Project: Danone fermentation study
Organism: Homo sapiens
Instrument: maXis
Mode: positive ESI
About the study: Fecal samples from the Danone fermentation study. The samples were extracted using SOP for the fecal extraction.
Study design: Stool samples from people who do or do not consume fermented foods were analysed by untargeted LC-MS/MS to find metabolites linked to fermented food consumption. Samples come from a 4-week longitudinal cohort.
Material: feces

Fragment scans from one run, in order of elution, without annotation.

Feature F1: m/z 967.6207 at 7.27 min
88.046 Th / 306
133.088 Th / 284
158.966 Th / 360
175.117 Th / 404
200.954 Th / 295
216.925 Th / 327
226.952 Th / 295
333.074 Th / 306
352.878 Th / 404
358.180 Th / 262
387.676 Th / 262
470.843 Th / 273
505.310 Th / 327
585.334 Th / 306
597.640 Th / 404
601.399 Th / 262
625.416 Th / 371
650.350 Th / 437
697.419 Th / 338
863.567 Th / 677
869.411 Th / 295
921.603 Th / 1277
922.629 Th / 557
924.592 Th / 316
963.683 Th / 458
964.673 Th / 393
965.594 Th / 284
967.613 Th / 10000

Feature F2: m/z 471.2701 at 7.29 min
149.139 Th / 233
403.282 Th / 10000
404.286 Th / 2072
413.361 Th / 204
433.408 Th / 226
453.340 Th / 350
469.315 Th / 204
469.347 Th / 299

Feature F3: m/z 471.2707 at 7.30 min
90.975 Th / 591
112.118 Th / 235
139.855 Th / 261
170.084 Th / 217
195.064 Th / 217
257.219 Th / 261
267.185 Th / 226
323.235 Th / 278
326.213 Th / 200
329.178 Th / 217
395.338 Th / 261
403.281 Th / 10000
404.288 Th / 1843
405.288 Th / 991
427.389 Th / 209
469.325 Th / 583
469.356 Th / 548
469.453 Th / 409

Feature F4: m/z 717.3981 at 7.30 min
337.104 Th / 10000
338.109 Th / 1527
339.114 Th / 237
403.285 Th / 1246
404.282 Th / 547
715.499 Th / 247

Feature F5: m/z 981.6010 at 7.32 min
149.096 Th / 257
159.042 Th / 369
164.082 Th / 275
179.065 Th / 403
218.920 Th / 275
259.039 Th / 1166
277.044 Th / 283
315.097 Th / 1072
322.887 Th / 317
334.888 Th / 232
348.084 Th / 240
355.221 Th / 317
435.232 Th / 326
437.023 Th / 292
442.329 Th / 232
471.170 Th / 540
509.374 Th / 240
527.227 Th / 352
545.242 Th / 489
546.183 Th / 249
601.312 Th / 10000
602.315 Th / 3232
603.316 Th / 437
603.352 Th / 300
704.219 Th / 249
797.528 Th / 352
979.344 Th / 257
981.589 Th / 257

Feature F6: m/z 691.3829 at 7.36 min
186.909 Th / 453
189.060 Th / 532
191.074 Th / 571
215.061 Th / 394
226.949 Th / 964
251.073 Th / 414
283.283 Th / 414
309.186 Th / 394
316.979 Th / 394
332.395 Th / 532
335.224 Th / 453
336.928 Th / 472
337.102 Th / 10000
338.105 Th / 2737
352.884 Th / 472
377.263 Th / 394
420.892 Th / 453
430.923 Th / 709
443.070 Th / 472
472.885 Th / 433
523.591 Th / 630
542.395 Th / 532
557.223 Th / 433
592.369 Th / 414
647.170 Th / 551
658.363 Th / 453
689.432 Th / 1004
689.528 Th / 472

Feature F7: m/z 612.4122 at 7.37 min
117.093 Th / 361
133.067 Th / 430
142.081 Th / 666
180.103 Th / 430
186.123 Th / 1054
193.038 Th / 388
215.145 Th / 458
226.944 Th / 333
244.169 Th / 416
254.897 Th / 347
298.170 Th / 444
317.090 Th / 347
326.898 Th / 388
348.820 Th / 333
352.334 Th / 471
405.285 Th / 416
447.295 Th / 444
531.235 Th / 361
541.922 Th / 361
550.298 Th / 486
569.284 Th / 430
609.253 Th / 361
609.343 Th / 1332
609.931 Th / 652
610.340 Th / 471
610.572 Th / 430
610.831 Th / 402
612.414 Th / 10000

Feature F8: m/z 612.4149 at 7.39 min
99.077 Th / 238
117.090 Th / 604
159.099 Th / 191
189.086 Th / 191
200.952 Th / 262
206.145 Th / 207
215.126 Th / 254
233.176 Th / 326
259.119 Th / 238
270.965 Th / 223
301.193 Th / 215
313.194 Th / 199
332.211 Th / 278
359.215 Th / 231
365.257 Th / 191
391.907 Th / 191
418.289 Th / 238
418.833 Th / 278
506.342 Th / 270
509.156 Th / 199
540.843 Th / 262
555.449 Th / 294
587.749 Th / 286
601.928 Th / 318
604.160 Th / 270
609.354 Th / 525
610.465 Th / 358
612.416 Th / 10000

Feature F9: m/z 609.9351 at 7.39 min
86.100 Th / 7085
99.080 Th / 5626
117.087 Th / 5209
135.002 Th / 5417
163.139 Th / 5417
164.937 Th / 5417
206.945 Th / 6043
233.076 Th / 7711
235.176 Th / 5000
236.188 Th / 5626
241.164 Th / 7711
249.890 Th / 6460
259.147 Th / 5209
273.184 Th / 10000
298.177 Th / 5417
313.188 Th / 5209
333.149 Th / 5417
343.224 Th / 5834
375.242 Th / 6043
390.253 Th / 10000
453.792 Th / 5209
474.230 Th / 8332
481.256 Th / 7711
601.431 Th / 6877
606.429 Th / 5626
607.410 Th / 5834
608.392 Th / 6043
608.429 Th / 6043

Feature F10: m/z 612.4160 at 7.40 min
81.030 Th / 145
112.049 Th / 136
117.093 Th / 182
141.130 Th / 126
157.105 Th / 192
186.115 Th / 229
215.143 Th / 500
244.160 Th / 182
273.196 Th / 266
274.188 Th / 150
283.253 Th / 145
291.218 Th / 182
299.252 Th / 140
337.116 Th / 323
352.900 Th / 210
355.227 Th / 126
411.225 Th / 150
541.393 Th / 168
592.379 Th / 168
598.456 Th / 159
601.427 Th / 154
609.322 Th / 397
609.412 Th / 234
609.909 Th / 229
610.386 Th / 126
610.421 Th / 126
610.712 Th / 154
612.416 Th / 10000

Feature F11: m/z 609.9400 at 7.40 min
81.031 Th / 5910
107.086 Th / 3637
132.987 Th / 4394
175.146 Th / 5151
186.126 Th / 8028
187.001 Th / 4545
223.111 Th / 5910
226.947 Th / 10000
233.144 Th / 4394
233.175 Th / 7123
244.158 Th / 4849
255.226 Th / 3939
267.168 Th / 4545
336.928 Th / 5755
349.984 Th / 5302
354.862 Th / 4394
390.251 Th / 5910
409.263 Th / 3939
421.267 Th / 4243
427.257 Th / 3788
458.858 Th / 5453
487.330 Th / 7575
583.334 Th / 3788
601.427 Th / 7123
604.981 Th / 4696
607.391 Th / 6061
607.827 Th / 4090
608.431 Th / 5000

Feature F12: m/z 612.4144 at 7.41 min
117.090 Th / 523
118.097 Th / 277
175.134 Th / 269
186.127 Th / 219
195.053 Th / 111
200.946 Th / 154
215.130 Th / 204
215.168 Th / 119
226.958 Th / 173
233.177 Th / 158
244.162 Th / 196
250.889 Th / 108
273.185 Th / 165
302.190 Th / 111
389.259 Th / 161
602.456 Th / 177
605.453 Th / 142
609.355 Th / 150
609.389 Th / 234
609.672 Th / 119
609.930 Th / 223
610.401 Th / 181
610.700 Th / 123
612.414 Th / 10000

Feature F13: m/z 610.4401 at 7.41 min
117.092 Th / 10000
140.143 Th / 2900
157.120 Th / 3099
180.099 Th / 2801
186.122 Th / 3201
215.132 Th / 3300
262.198 Th / 5301
273.194 Th / 4901
281.891 Th / 2999
310.311 Th / 2900
337.106 Th / 4200
420.338 Th / 2700
502.283 Th / 2900
562.368 Th / 3099
595.255 Th / 3700
601.430 Th / 2999
607.427 Th / 4699
608.366 Th / 3201
608.415 Th / 4699
608.590 Th / 3099
610.435 Th / 5099

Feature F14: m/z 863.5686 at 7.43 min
158.999 Th / 750
192.078 Th / 632
200.953 Th / 539
226.949 Th / 937
277.145 Th / 562
337.091 Th / 632
342.859 Th / 539
430.914 Th / 750
512.806 Th / 679
563.830 Th / 609
601.032 Th / 890
603.861 Th / 797
620.411 Th / 679
688.749 Th / 820
707.487 Th / 703
749.514 Th / 679
775.507 Th / 820
783.219 Th / 632
817.564 Th / 1171
859.604 Th / 679
860.139 Th / 632
860.434 Th / 773
860.472 Th / 562
860.574 Th / 1077
861.513 Th / 1359
861.561 Th / 562
862.037 Th / 586
863.579 Th / 10000

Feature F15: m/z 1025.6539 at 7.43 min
91.057 Th / 847
194.163 Th / 678
200.954 Th / 969
226.960 Th / 823
291.139 Th / 654
295.162 Th / 726
299.095 Th / 654
311.096 Th / 581
328.890 Th / 629
483.363 Th / 678
516.319 Th / 629
531.357 Th / 581
549.821 Th / 629
636.438 Th / 726
641.864 Th / 702
668.303 Th / 581
777.871 Th / 872
801.136 Th / 775
812.686 Th / 944
886.772 Th / 726
909.479 Th / 581
922.633 Th / 678
975.883 Th / 654
980.655 Th / 1671
989.978 Th / 605
1021.618 Th / 1235
1021.710 Th / 1332
1025.665 Th / 10000

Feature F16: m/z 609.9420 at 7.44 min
80.947 Th / 3293
83.048 Th / 3647
87.042 Th / 3293
98.059 Th / 3647
107.085 Th / 3530
117.093 Th / 10000
186.124 Th / 6353
200.948 Th / 8237
201.164 Th / 3176
215.133 Th / 6118
230.989 Th / 3176
233.175 Th / 4353
244.173 Th / 8354
255.155 Th / 8589
277.016 Th / 3411
304.344 Th / 3882
321.721 Th / 3882
337.102 Th / 8115
351.671 Th / 4236
447.292 Th / 4119
492.983 Th / 4353
515.374 Th / 3293
534.370 Th / 3293
558.604 Th / 3293
578.228 Th / 4707
589.474 Th / 4236
601.433 Th / 6235
601.918 Th / 4587

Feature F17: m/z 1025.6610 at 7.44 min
87.042 Th / 808
222.881 Th / 634
226.955 Th / 919
239.150 Th / 475
247.245 Th / 460
357.222 Th / 396
472.909 Th / 396
488.854 Th / 380
517.305 Th / 380
571.372 Th / 444
617.277 Th / 523
644.780 Th / 428
679.379 Th / 380
684.376 Th / 380
774.354 Th / 460
796.319 Th / 460
879.516 Th / 428
891.167 Th / 380
935.547 Th / 602
965.215 Th / 428
977.183 Th / 396
980.635 Th / 745
980.688 Th / 412
1012.551 Th / 507
1021.645 Th / 491
1021.715 Th / 1410
1023.615 Th / 428
1025.668 Th / 10000

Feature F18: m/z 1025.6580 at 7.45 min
164.906 Th / 286
216.905 Th / 298
226.954 Th / 645
227.121 Th / 370
253.137 Th / 263
261.171 Th / 263
309.180 Th / 322
327.869 Th / 346
486.809 Th / 275
542.773 Th / 263
566.855 Th / 298
653.486 Th / 382
784.787 Th / 275
859.091 Th / 298
910.503 Th / 286
937.647 Th / 310
944.278 Th / 298
947.993 Th / 322
955.098 Th / 370
959.128 Th / 298
979.719 Th / 728
980.656 Th / 525
1021.595 Th / 310
1021.719 Th / 883
1022.605 Th / 585
1022.700 Th / 632
1023.631 Th / 406
1025.656 Th / 10000

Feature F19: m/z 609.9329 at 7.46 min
81.070 Th / 5000
87.050 Th / 3647
117.090 Th / 5269
186.124 Th / 10000
200.949 Th / 4595
215.130 Th / 3379
216.934 Th / 4324
226.135 Th / 4324
226.951 Th / 5947
244.167 Th / 5674
273.194 Th / 5674
331.228 Th / 3513
360.263 Th / 3647
389.254 Th / 6621
425.341 Th / 4055
447.310 Th / 7163
452.295 Th / 4189
501.287 Th / 4866
590.294 Th / 4189
600.015 Th / 3379
601.416 Th / 3784
601.468 Th / 3784
602.416 Th / 3513
607.415 Th / 5405
608.380 Th / 6890
609.927 Th / 7432

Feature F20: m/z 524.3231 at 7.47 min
87.044 Th / 551
142.946 Th / 1078
145.015 Th / 526
197.157 Th / 777
200.118 Th / 802
205.044 Th / 627
205.083 Th / 827
207.139 Th / 501
229.101 Th / 652
230.983 Th / 652
293.175 Th / 902
299.141 Th / 551
299.267 Th / 752
302.875 Th / 602
320.872 Th / 602
327.300 Th / 952
328.899 Th / 727
383.368 Th / 677
429.265 Th / 702
486.346 Th / 602
501.326 Th / 1153
501.829 Th / 802
509.415 Th / 927
515.322 Th / 602
517.916 Th / 752
521.320 Th / 1053
522.602 Th / 777
524.323 Th / 10000

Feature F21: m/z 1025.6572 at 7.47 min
87.045 Th / 749
145.067 Th / 367
172.985 Th / 470
226.956 Th / 1057
361.207 Th / 529
378.939 Th / 323
400.900 Th / 323
428.272 Th / 367
430.910 Th / 323
437.256 Th / 543
501.244 Th / 396
530.927 Th / 382
554.799 Th / 411
563.130 Th / 396
568.812 Th / 382
597.035 Th / 352
745.446 Th / 382
850.189 Th / 338
921.593 Th / 382
980.669 Th / 705
982.105 Th / 396
986.582 Th / 367
1006.459 Th / 396
1021.648 Th / 573
1021.714 Th / 396
1022.720 Th / 587
1023.596 Th / 455
1025.659 Th / 10000

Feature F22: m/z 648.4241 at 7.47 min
115.089 Th / 461
195.098 Th / 501
206.981 Th / 448
218.916 Th / 303
242.926 Th / 474
251.003 Th / 316
253.068 Th / 277
273.256 Th / 303
306.897 Th / 342
336.134 Th / 303
337.054 Th / 593
337.106 Th / 10000
337.306 Th / 290
338.104 Th / 2793
339.101 Th / 264
385.206 Th / 290
386.094 Th / 382
409.154 Th / 303
451.014 Th / 316
451.272 Th / 382
514.423 Th / 316
538.994 Th / 316
608.690 Th / 356
612.921 Th / 790
613.437 Th / 316
631.487 Th / 422
645.458 Th / 290
646.425 Th / 435

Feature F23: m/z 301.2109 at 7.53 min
97.059 Th / 836
99.118 Th / 619
110.107 Th / 929
123.125 Th / 1083
125.056 Th / 743
133.100 Th / 588
161.092 Th / 681
174.162 Th / 526
211.159 Th / 681
216.923 Th / 588
240.242 Th / 1177
258.249 Th / 2229
276.258 Th / 1270
282.277 Th / 650
283.027 Th / 805
284.244 Th / 619
299.312 Th / 557
299.348 Th / 588
301.212 Th / 10000

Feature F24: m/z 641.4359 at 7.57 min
78.042 Th / 294
80.945 Th / 283
117.095 Th / 455
164.923 Th / 324
166.933 Th / 253
175.034 Th / 273
200.118 Th / 344
254.943 Th / 223
294.284 Th / 233
313.204 Th / 243
322.885 Th / 263
327.224 Th / 253
337.106 Th / 233
357.284 Th / 294
361.049 Th / 283
366.144 Th / 374
382.275 Th / 233
390.258 Th / 233
428.206 Th / 283
437.207 Th / 415
440.290 Th / 223
447.298 Th / 243
545.360 Th / 263
633.947 Th / 283
638.366 Th / 283
638.977 Th / 374
639.532 Th / 233
641.433 Th / 10000

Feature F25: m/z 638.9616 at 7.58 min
98.973 Th / 3714
117.088 Th / 7569
175.126 Th / 5284
186.124 Th / 4569
186.913 Th / 4285
203.074 Th / 3714
217.196 Th / 3714
226.950 Th / 8424
233.153 Th / 4429
244.160 Th / 10000
255.156 Th / 3858
301.210 Th / 4569
344.929 Th / 3858
363.919 Th / 3714
379.001 Th / 3714
389.775 Th / 3571
411.308 Th / 4142
413.340 Th / 3714
431.174 Th / 4569
443.273 Th / 3998
532.039 Th / 3858
572.947 Th / 6286
575.452 Th / 6573
596.010 Th / 4856
606.429 Th / 4285
630.943 Th / 3858
636.393 Th / 3858
637.394 Th / 5571

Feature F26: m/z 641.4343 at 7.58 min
81.034 Th / 166
117.090 Th / 281
128.954 Th / 356
175.126 Th / 287
215.139 Th / 298
218.921 Th / 172
233.949 Th / 166
235.163 Th / 189
242.962 Th / 184
244.164 Th / 178
254.105 Th / 189
284.889 Th / 161
313.192 Th / 229
323.235 Th / 195
337.093 Th / 166
362.958 Th / 149
363.995 Th / 184
429.263 Th / 149
587.559 Th / 166
602.411 Th / 172
608.393 Th / 201
630.941 Th / 161
637.878 Th / 161
638.908 Th / 293
638.954 Th / 430
639.419 Th / 275
639.486 Th / 270
641.436 Th / 10000

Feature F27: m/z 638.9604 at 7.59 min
93.071 Th / 2059
117.090 Th / 8237
139.074 Th / 3628
143.111 Th / 2942
186.124 Th / 4119
226.956 Th / 6963
235.167 Th / 2451
244.179 Th / 3921
246.865 Th / 2255
253.126 Th / 2451
273.188 Th / 3235
283.262 Th / 3921
309.265 Th / 2157
337.073 Th / 2646
348.804 Th / 2354
357.188 Th / 2255
371.246 Th / 2646
391.328 Th / 2451
458.850 Th / 2255
543.382 Th / 3137
606.402 Th / 2157
620.347 Th / 2059
621.449 Th / 2844
635.468 Th / 3530
636.523 Th / 2157
636.612 Th / 4019
637.423 Th / 4707
638.957 Th / 10000

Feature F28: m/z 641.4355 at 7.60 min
81.032 Th / 109
90.972 Th / 109
117.091 Th / 320
140.064 Th / 109
186.122 Th / 373
244.163 Th / 287
271.158 Th / 124
273.165 Th / 177
273.183 Th / 185
282.842 Th / 136
301.221 Th / 166
322.880 Th / 132
331.230 Th / 204
389.244 Th / 260
443.273 Th / 124
469.077 Th / 151
505.873 Th / 109
573.819 Th / 140
587.380 Th / 106
617.324 Th / 143
630.940 Th / 136
638.955 Th / 581
639.468 Th / 358
639.517 Th / 128
639.723 Th / 121
641.434 Th / 10000

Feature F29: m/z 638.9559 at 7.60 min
97.063 Th / 2727
99.076 Th / 5000
117.089 Th / 10000
244.172 Th / 3408
283.268 Th / 3181
322.884 Th / 3296
331.224 Th / 5684
359.183 Th / 3408
369.195 Th / 4431
409.257 Th / 3865
472.315 Th / 2727
487.323 Th / 2727
526.852 Th / 2727
568.080 Th / 5000
590.229 Th / 3635
603.910 Th / 3069
634.073 Th / 4204
635.930 Th / 3635
636.420 Th / 3181
636.780 Th / 4658
638.954 Th / 3523

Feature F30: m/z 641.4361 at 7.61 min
101.099 Th / 166
117.090 Th / 434
175.144 Th / 90
186.126 Th / 180
215.150 Th / 240
244.164 Th / 139
273.189 Th / 273
302.212 Th / 185
315.208 Th / 76
372.245 Th / 87
389.251 Th / 101
418.207 Th / 98
458.873 Th / 76
503.335 Th / 95
554.864 Th / 85
563.386 Th / 166
575.065 Th / 76
576.324 Th / 104
582.328 Th / 79
638.357 Th / 139
638.607 Th / 85
638.955 Th / 221
639.045 Th / 115
639.385 Th / 104
639.466 Th / 254
639.933 Th / 123
641.436 Th / 10000

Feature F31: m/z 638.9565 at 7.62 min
117.091 Th / 9019
118.094 Th / 5293
158.963 Th / 9609
191.108 Th / 6274
215.146 Th / 7451
226.948 Th / 10000
227.963 Th / 8823
230.978 Th / 6665
233.172 Th / 5688
240.241 Th / 6860
246.794 Th / 5884
273.104 Th / 5884
273.188 Th / 5688
305.154 Th / 6274
313.265 Th / 5884
322.236 Th / 5488
331.221 Th / 6274
331.731 Th / 7256
389.249 Th / 5884
417.773 Th / 5884
468.569 Th / 6079
506.344 Th / 8628
628.690 Th / 6860
630.453 Th / 7451
631.451 Th / 5688
635.727 Th / 6274
637.384 Th / 8433
637.449 Th / 6274

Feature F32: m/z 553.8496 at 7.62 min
87.045 Th / 2643
89.988 Th / 793
90.979 Th / 1548
109.091 Th / 981
119.083 Th / 1208
128.954 Th / 793
133.083 Th / 906
186.906 Th / 1548
197.161 Th / 906
201.106 Th / 868
202.885 Th / 793
216.928 Th / 906
229.137 Th / 944
242.285 Th / 906
280.195 Th / 1095
312.857 Th / 1472
337.106 Th / 793
346.833 Th / 906
361.252 Th / 793
369.226 Th / 1057
401.228 Th / 944
436.019 Th / 981
488.311 Th / 831
518.334 Th / 868
550.615 Th / 1095
551.322 Th / 2868
551.628 Th / 1246
553.849 Th / 10000

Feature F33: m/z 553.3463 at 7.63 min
81.067 Th / 415
87.045 Th / 398
107.973 Th / 614
132.967 Th / 614
182.963 Th / 398
203.127 Th / 1210
212.097 Th / 381
226.127 Th / 531
227.176 Th / 431
232.133 Th / 514
242.269 Th / 464
249.186 Th / 381
279.699 Th / 415
329.119 Th / 381
338.075 Th / 365
359.054 Th / 415
371.132 Th / 597
445.306 Th / 365
491.456 Th / 497
517.339 Th / 497
528.343 Th / 415
530.341 Th / 912
530.853 Th / 448
550.624 Th / 1758
551.321 Th / 1990
551.617 Th / 531
551.643 Th / 663
553.345 Th / 10000

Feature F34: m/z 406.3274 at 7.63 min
171.009 Th / 1137
221.059 Th / 769
227.014 Th / 1305
240.158 Th / 602
337.101 Th / 1605
339.112 Th / 635
358.320 Th / 669
360.324 Th / 1705
361.332 Th / 970
367.088 Th / 535
387.142 Th / 870
404.319 Th / 1438
406.325 Th / 10000

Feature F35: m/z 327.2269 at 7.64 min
81.071 Th / 522
99.043 Th / 609
105.039 Th / 1044
111.080 Th / 544
138.139 Th / 544
142.125 Th / 348
143.109 Th / 478
177.007 Th / 370
207.119 Th / 435
223.078 Th / 413
229.910 Th / 457
247.242 Th / 478
264.130 Th / 544
279.182 Th / 544
284.291 Th / 1848
325.195 Th / 2369
327.226 Th / 10000

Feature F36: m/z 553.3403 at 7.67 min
81.031 Th / 1582
157.129 Th / 2091
186.109 Th / 1582
190.129 Th / 1865
200.121 Th / 1356
225.034 Th / 1413
226.950 Th / 2825
242.285 Th / 2034
255.138 Th / 2542
267.287 Th / 1920
268.821 Th / 1751
287.682 Th / 1413
418.858 Th / 1809
425.198 Th / 1525
472.278 Th / 1638
477.246 Th / 1356
486.951 Th / 1469
516.346 Th / 1751
517.327 Th / 1696
530.852 Th / 3106
538.381 Th / 1978
542.321 Th / 1920
550.627 Th / 6385
551.318 Th / 10000
551.373 Th / 2825
551.552 Th / 3391
551.632 Th / 3221
551.778 Th / 1809

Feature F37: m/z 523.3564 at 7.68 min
90.954 Th / 2687
142.951 Th / 3881
153.091 Th / 3731
174.935 Th / 4031
215.129 Th / 2837
215.148 Th / 4031
216.920 Th / 3435
218.932 Th / 4925
226.898 Th / 2837
247.072 Th / 4180
270.898 Th / 2687
276.264 Th / 3136
301.142 Th / 2687
333.182 Th / 2986
337.101 Th / 3582
405.316 Th / 6721
410.353 Th / 2986
441.345 Th / 6721
487.309 Th / 3881
497.339 Th / 4779
501.315 Th / 4480
504.453 Th / 3284
508.406 Th / 2837
520.364 Th / 2986
520.927 Th / 4779
521.242 Th / 2986
521.344 Th / 10000
521.500 Th / 4480

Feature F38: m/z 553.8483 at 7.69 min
87.047 Th / 1706
100.074 Th / 2558
185.886 Th / 2947
197.122 Th / 1937
217.106 Th / 1395
226.972 Th / 2635
269.257 Th / 1395
282.275 Th / 2325
298.353 Th / 1861
299.345 Th / 3178
311.305 Th / 1861
357.192 Th / 1629
386.126 Th / 2170
412.228 Th / 1629
417.265 Th / 1861
419.874 Th / 1395
429.377 Th / 2248
441.315 Th / 3257
488.309 Th / 1240
504.793 Th / 1318
537.417 Th / 1706
538.370 Th / 1551
539.414 Th / 1861
550.637 Th / 7056
551.123 Th / 1395
551.310 Th / 10000
551.637 Th / 2170
552.317 Th / 1861

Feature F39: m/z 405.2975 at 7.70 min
132.990 Th / 923
203.100 Th / 1101
236.110 Th / 595
257.717 Th / 625
291.066 Th / 833
337.108 Th / 536
339.215 Th / 833
360.235 Th / 893
405.293 Th / 10000

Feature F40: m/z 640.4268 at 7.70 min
87.042 Th / 399
115.080 Th / 548
159.965 Th / 382
183.211 Th / 432
186.132 Th / 665
228.818 Th / 581
256.959 Th / 432
271.142 Th / 665
272.174 Th / 498
283.262 Th / 581
305.159 Th / 814
307.165 Th / 382
309.223 Th / 565
324.145 Th / 548
325.189 Th / 631
337.112 Th / 482
391.297 Th / 399
426.065 Th / 432
485.175 Th / 399
545.640 Th / 515
573.351 Th / 465
604.413 Th / 781
633.555 Th / 615
637.340 Th / 665
637.404 Th / 880
637.910 Th / 681
638.389 Th / 814
640.422 Th / 10000

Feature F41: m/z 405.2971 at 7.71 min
164.929 Th / 1046
171.122 Th / 686
182.889 Th / 555
218.922 Th / 719
303.217 Th / 751
313.859 Th / 555
327.080 Th / 817
337.102 Th / 1307
338.085 Th / 686
338.116 Th / 621
403.266 Th / 654
403.429 Th / 784
405.297 Th / 10000

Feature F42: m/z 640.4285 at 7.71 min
107.069 Th / 482
117.095 Th / 833
129.987 Th / 482
153.048 Th / 789
155.068 Th / 592
164.921 Th / 504
184.891 Th / 877
186.118 Th / 526
187.127 Th / 724
209.082 Th / 526
229.287 Th / 461
255.921 Th / 548
261.116 Th / 504
282.854 Th / 636
299.271 Th / 482
322.887 Th / 592
331.209 Th / 482
337.104 Th / 1118
347.259 Th / 614
415.357 Th / 811
455.267 Th / 746
484.351 Th / 636
572.241 Th / 482
583.215 Th / 461
602.426 Th / 965
637.515 Th / 461
638.445 Th / 768
640.422 Th / 10000

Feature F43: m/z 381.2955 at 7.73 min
125.086 Th / 1019
181.104 Th / 988
251.090 Th / 803
287.093 Th / 555
321.331 Th / 741
338.336 Th / 741
338.364 Th / 1420
339.205 Th / 1080
353.191 Th / 494
379.041 Th / 617
381.300 Th / 10000

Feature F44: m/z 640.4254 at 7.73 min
115.076 Th / 688
158.962 Th / 421
171.077 Th / 402
175.136 Th / 421
186.907 Th / 535
193.060 Th / 497
242.877 Th / 497
243.156 Th / 421
259.130 Th / 574
273.192 Th / 421
311.179 Th / 784
325.204 Th / 516
337.108 Th / 994
349.242 Th / 574
350.159 Th / 402
433.371 Th / 612
437.867 Th / 535
447.289 Th / 497
501.304 Th / 516
563.380 Th / 440
599.416 Th / 497
599.671 Th / 631
600.060 Th / 402
637.521 Th / 402
637.949 Th / 784
638.397 Th / 1453
638.452 Th / 784
640.432 Th / 10000

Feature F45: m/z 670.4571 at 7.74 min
117.093 Th / 1028
172.026 Th / 607
175.051 Th / 641
175.136 Th / 472
185.012 Th / 540
186.126 Th / 894
186.911 Th / 692
202.866 Th / 540
216.926 Th / 489
241.142 Th / 590
265.219 Th / 540
283.265 Th / 590
284.248 Th / 421
314.057 Th / 506
323.242 Th / 506
365.128 Th / 489
390.262 Th / 439
605.384 Th / 489
633.379 Th / 624
659.497 Th / 573
661.240 Th / 506
667.447 Th / 455
667.982 Th / 1096
668.020 Th / 624
668.418 Th / 523
668.484 Th / 1046
668.582 Th / 708
670.458 Th / 10000

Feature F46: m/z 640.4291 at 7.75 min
89.061 Th / 411
115.076 Th / 458
138.058 Th / 395
151.088 Th / 379
158.967 Th / 663
163.074 Th / 363
186.924 Th / 458
215.114 Th / 379
224.882 Th / 395
226.949 Th / 853
231.152 Th / 363
283.262 Th / 663
300.915 Th / 521
310.307 Th / 379
326.193 Th / 458
329.198 Th / 411
337.106 Th / 379
368.928 Th / 411
375.212 Th / 442
389.281 Th / 474
543.357 Th / 569
549.845 Th / 395
556.113 Th / 395
621.442 Th / 379
636.675 Th / 506
637.969 Th / 695
638.428 Th / 632
640.429 Th / 10000

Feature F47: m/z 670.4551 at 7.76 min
90.957 Th / 211
117.091 Th / 394
173.092 Th / 204
195.093 Th / 277
200.953 Th / 211
226.958 Th / 321
233.171 Th / 343
244.166 Th / 547
272.183 Th / 190
327.030 Th / 190
360.232 Th / 190
365.231 Th / 197
369.268 Th / 175
450.203 Th / 190
466.982 Th / 197
481.333 Th / 211
536.960 Th / 175
633.472 Th / 211
633.838 Th / 197
659.561 Th / 211
659.976 Th / 401
664.677 Th / 197
666.959 Th / 219
667.521 Th / 190
667.984 Th / 540
668.400 Th / 204
668.484 Th / 518
670.456 Th / 10000

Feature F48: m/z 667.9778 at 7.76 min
90.978 Th / 2529
93.072 Th / 2644
113.070 Th / 2413
117.093 Th / 10000
175.134 Th / 4827
186.123 Th / 4712
191.067 Th / 2413
201.101 Th / 2529
208.007 Th / 2759
218.915 Th / 2759
221.139 Th / 2529
226.952 Th / 2644
227.126 Th / 3103
233.181 Th / 2529
251.126 Th / 3103
256.966 Th / 2759
275.000 Th / 2529
285.175 Th / 2759
324.940 Th / 3103
352.896 Th / 2529
438.492 Th / 3103
443.349 Th / 2299
463.193 Th / 2299
509.876 Th / 2644
657.924 Th / 2644
659.458 Th / 2644
666.430 Th / 3103
667.987 Th / 4941

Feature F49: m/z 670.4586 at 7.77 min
81.030 Th / 184
102.087 Th / 203
117.093 Th / 578
128.954 Th / 171
146.093 Th / 203
157.128 Th / 190
175.104 Th / 184
215.144 Th / 298
273.186 Th / 394
298.676 Th / 203
302.211 Th / 311
411.295 Th / 222
505.333 Th / 273
555.248 Th / 203
591.453 Th / 229
648.935 Th / 210
649.450 Th / 190
659.438 Th / 197
667.606 Th / 165
667.803 Th / 222
667.967 Th / 165
668.398 Th / 267
668.486 Th / 298
670.460 Th / 10000

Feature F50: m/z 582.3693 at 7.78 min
87.044 Th / 763
128.953 Th / 819
131.085 Th / 621
158.967 Th / 1045
159.103 Th / 763
164.927 Th / 678
175.031 Th / 706
175.947 Th / 791
186.910 Th / 678
204.923 Th / 678
216.921 Th / 706
238.912 Th / 734
279.111 Th / 706
301.169 Th / 678
315.110 Th / 649
351.097 Th / 1017
406.226 Th / 621
423.190 Th / 706
427.262 Th / 621
445.965 Th / 678
471.010 Th / 678
481.006 Th / 678
486.813 Th / 706
545.866 Th / 819
550.485 Th / 621
559.870 Th / 1158
580.376 Th / 763
582.371 Th / 10000

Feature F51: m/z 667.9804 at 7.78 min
87.047 Th / 4167
99.085 Th / 5972
117.089 Th / 7222
119.093 Th / 5000
158.961 Th / 3750
175.133 Th / 6528
186.122 Th / 7500
218.911 Th / 3333
226.946 Th / 8335
273.189 Th / 10000
277.225 Th / 3472
291.204 Th / 4443
313.199 Th / 4722
327.223 Th / 4583
361.298 Th / 3472
371.248 Th / 3889
389.270 Th / 4583
429.422 Th / 3472
447.826 Th / 3889
467.247 Th / 4167
489.344 Th / 3611
524.520 Th / 3472
530.793 Th / 5000
597.412 Th / 5693
659.461 Th / 4583
664.435 Th / 3750
666.423 Th / 8887
667.978 Th / 5000
